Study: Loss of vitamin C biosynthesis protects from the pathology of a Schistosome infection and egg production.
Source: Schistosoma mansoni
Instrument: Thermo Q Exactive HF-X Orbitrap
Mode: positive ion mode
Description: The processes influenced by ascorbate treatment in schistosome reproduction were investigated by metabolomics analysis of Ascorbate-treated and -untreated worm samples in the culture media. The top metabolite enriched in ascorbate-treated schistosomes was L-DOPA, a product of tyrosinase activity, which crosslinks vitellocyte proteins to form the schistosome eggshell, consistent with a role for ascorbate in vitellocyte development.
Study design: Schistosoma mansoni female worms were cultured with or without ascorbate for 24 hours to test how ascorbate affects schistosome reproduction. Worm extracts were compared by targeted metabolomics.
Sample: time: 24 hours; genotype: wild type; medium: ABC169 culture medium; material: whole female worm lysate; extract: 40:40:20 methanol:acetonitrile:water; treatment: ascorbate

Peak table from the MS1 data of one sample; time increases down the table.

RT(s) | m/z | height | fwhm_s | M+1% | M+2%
518 | 487.164 | 1.8e5 | 18 | - | -
518 | 357.079 | 1.6e5 | 11 | - | -
518 | 320.064 | 1.2e5 | 15 | - | -
518 | 140.082 | 7.7e4 | 11 | - | -
520 | 292.113 | 1.2e6 | 10 | 9 | -
520 | 191.066 | 6.9e5 | 8 | - | -
520 | 277.139 | 6.8e5 | 8 | - | -
520 | 198.097 | 3.2e5 | 10 | - | -
520 | 738.243 | 2.6e5 | 10 | - | -
520 | 257.074 | 2.4e5 | 9 | - | -
520 | 81.033 | 2.3e5 | 18 | - | -
520 | 341.105 | 2.2e5 | 7 | - | -
520 | 205.137 | 1.9e5 | 14 | - | -
520 | 239.069 | 1.5e5 | 7 | - | -
520 | 385.145 | 1.4e5 | 9 | - | -
520 | 282.034 | 1.1e5 | 7 | - | -
520 | 473.226 | 7.7e4 | 5 | - | -
520 | 77.863 | 5.5e4 | 8 | - | -
521 | 85.028 | 2.4e6 | 21 | 5 | -
521 | 235.092 | 1.9e6 | 9 | 7 | -
521 | 384.114 | 1.2e6 | 10 | 16 | -
521 | 262.103 | 1.2e6 | 15 | 9 | -
521 | 252.072 | 4.1e5 | 10 | - | -
521 | 325.112 | 3.6e5 | 23 | - | -
521 | 109.028 | 2.9e5 | 11 | - | -
521 | 209.059 | 2.9e5 | 13 | - | -
521 | 219.133 | 2.7e5 | 9 | - | -
521 | 217.081 | 2.4e5 | 13 | - | -
521 | 258.144 | 1.9e5 | 17 | - | -
521 | 263.060 | 1.8e5 | 13 | - | -
521 | 130.086 | 1.8e5 | 34 | - | -
521 | 314.095 | 1.8e5 | 13 | - | -
521 | 675.214 | 1.7e5 | 15 | - | -
521 | 273.047 | 1.5e5 | 8 | - | -
521 | 241.081 | 1.5e5 | 7 | - | -
521 | 261.030 | 1.4e5 | 6 | - | -
521 | 348.186 | 1.3e5 | 11 | - | -
521 | 213.048 | 1.3e5 | 9 | - | -
521 | 1014.929 | 1.2e5 | 9 | - | -
521 | 363.187 | 1.2e5 | 5 | - | -
